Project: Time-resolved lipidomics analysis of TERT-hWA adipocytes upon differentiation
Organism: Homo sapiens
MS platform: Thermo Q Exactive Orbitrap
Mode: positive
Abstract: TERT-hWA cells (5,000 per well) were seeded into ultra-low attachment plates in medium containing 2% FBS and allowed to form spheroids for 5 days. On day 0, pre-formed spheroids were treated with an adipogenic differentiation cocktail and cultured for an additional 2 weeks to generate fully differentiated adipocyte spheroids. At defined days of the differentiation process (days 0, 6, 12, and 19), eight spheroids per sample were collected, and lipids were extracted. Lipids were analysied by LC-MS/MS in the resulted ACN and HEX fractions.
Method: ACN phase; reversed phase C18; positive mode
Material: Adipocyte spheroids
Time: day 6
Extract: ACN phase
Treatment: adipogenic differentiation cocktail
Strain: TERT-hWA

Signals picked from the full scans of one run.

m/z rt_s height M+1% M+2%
354.8431 1996 8.9e3 - -
348.8260 1996 8.6e3 - -
402.9034 1999 1.9e4 - -
470.8918 1999 1.5e4 - -
334.9155 1999 1.4e4 - -
404.8080 1999 1.0e4 - -
408.8598 1999 9.5e3 - -
636.7041 1999 9.4e3 - -
330.8635 2002 3.1e4 - -
258.9301 2004 1.3e4 - -
482.8031 2004 9.7e3 - -
381.8993 2004 8.6e3 - -
346.2599 2004 8.4e3 - -
392.2296 2004 7.6e3 - -
419.8429 2004 7.3e3 - -
476.8480 2007 1.6e4 - -
526.7670 2007 9.5e3 - -
257.1750 2007 9.4e3 - -
251.9406 2007 7.7e3 - -
638.7025 2010 1.2e4 - -
342.2282 2010 1.0e4 - -
714.7193 2010 9.5e3 - -
283.8672 2010 9.2e3 - -
388.3432 2010 8.0e3 - -
622.7384 2013 1.3e4 - -
341.8620 2013 9.1e3 - -
420.9013 2013 8.7e3 - -
704.6494 2015 1.1e4 - -
254.1393 2015 8.0e3 - -
594.7166 2015 7.8e3 - -
402.2496 2018 9.8e3 - -
280.1756 2021 1.1e4 - -
265.1805 2021 1.0e4 - -
296.8747 2021 1.0e4 - -
414.7759 2021 9.7e3 - -
364.8623 2021 9.0e3 - -
518.7518 2023 2.0e4 - -
646.7304 2023 1.2e4 - -
726.6315 2023 1.2e4 - -
260.0019 2023 1.1e4 - -
498.7829 2026 1.5e4 - -
360.9061 2026 1.0e4 - -
418.2451 2026 1.0e4 - -
652.6871 2026 9.3e3 - -
702.7445 2026 9.2e3 - -
446.7658 2029 1.1e4 - -
282.1919 2029 9.9e3 - -
262.2018 2029 9.9e3 - -
279.0329 2032 1.5e4 - -
376.8210 2032 1.3e4 - -
282.2076 2032 1.1e4 - -
624.7325 2032 9.6e3 - -
458.8606 2034 1.8e4 - -
292.9427 2034 1.6e4 - -
315.9086 2034 1.2e4 - -
347.9655 2034 1.1e4 - -
302.2695 2034 1.1e4 - -
316.9292 2034 1.1e4 - -
389.9467 2034 8.9e3 - -
255.1224 2034 8.9e3 - -
416.9074 2037 1.4e4 - -
660.6845 2037 1.2e4 - -
342.9633 2037 1.2e4 - -
251.0008 2037 1.1e4 - -
316.0026 2037 9.9e3 - -
409.8490 2037 9.7e3 - -
489.7984 2037 8.9e3 - -
329.8888 2040 1.3e4 - -
355.2893 2040 1.0e4 - -
428.7783 2040 9.7e3 - -
439.8299 2043 1.6e4 - -
566.7705 2043 1.6e4 - -
358.2231 2043 1.2e4 - -
618.7750 2043 1.1e4 - -
356.8493 2043 1.1e4 - -
352.2489 2043 1.1e4 - -
307.2474 2043 9.2e3 - -
311.1471 2043 8.3e3 - -
550.7860 2045 1.2e4 - -
504.7459 2045 1.2e4 - -
366.2495 2045 1.1e4 - -
282.1705 2045 1.1e4 - -
369.3118 2045 9.7e3 - -
338.2179 2045 9.2e3 - -
356.2437 2045 9.1e3 - -
351.8546 2045 7.9e3 - -
600.6720 2048 1.1e4 - -
568.7138 2048 9.1e3 - -
556.7078 2051 1.0e4 - -
293.2109 2051 1.0e4 - -
306.2643 2051 9.1e3 - -
380.2652 2051 9.0e3 - -
634.7578 2054 1.3e4 - -
476.3077 2054 9.3e3 - -
538.1641 2056 1.1e4 - -
455.8024 2056 1.1e4 - -
582.7432 2056 1.0e4 - -
390.8138 2056 9.5e3 - -
464.2863 2056 8.5e3 - -
714.7176 2059 9.7e3 - -
374.2182 2062 1.1e4 - -
514.7548 2065 1.3e4 - -
302.1600 2065 8.0e3 - -
370.8187 2067 1.2e4 - -
453.8009 2067 9.7e3 - -
408.8502 2070 1.0e4 - -
369.3117 2070 9.9e3 - -
265.1802 2070 9.9e3 - -
352.2487 2073 9.1e3 - -
350.8228 2073 8.9e3 - -
298.9008 2075 1.2e4 - -
550.7846 2075 1.1e4 - -
516.6990 2075 9.8e3 - -
491.3102 2075 9.6e3 - -
302.8918 2075 9.2e3 - -
570.7703 2078 9.2e3 - -
402.9032 2078 8.9e3 - -
368.2650 2081 1.1e4 - -
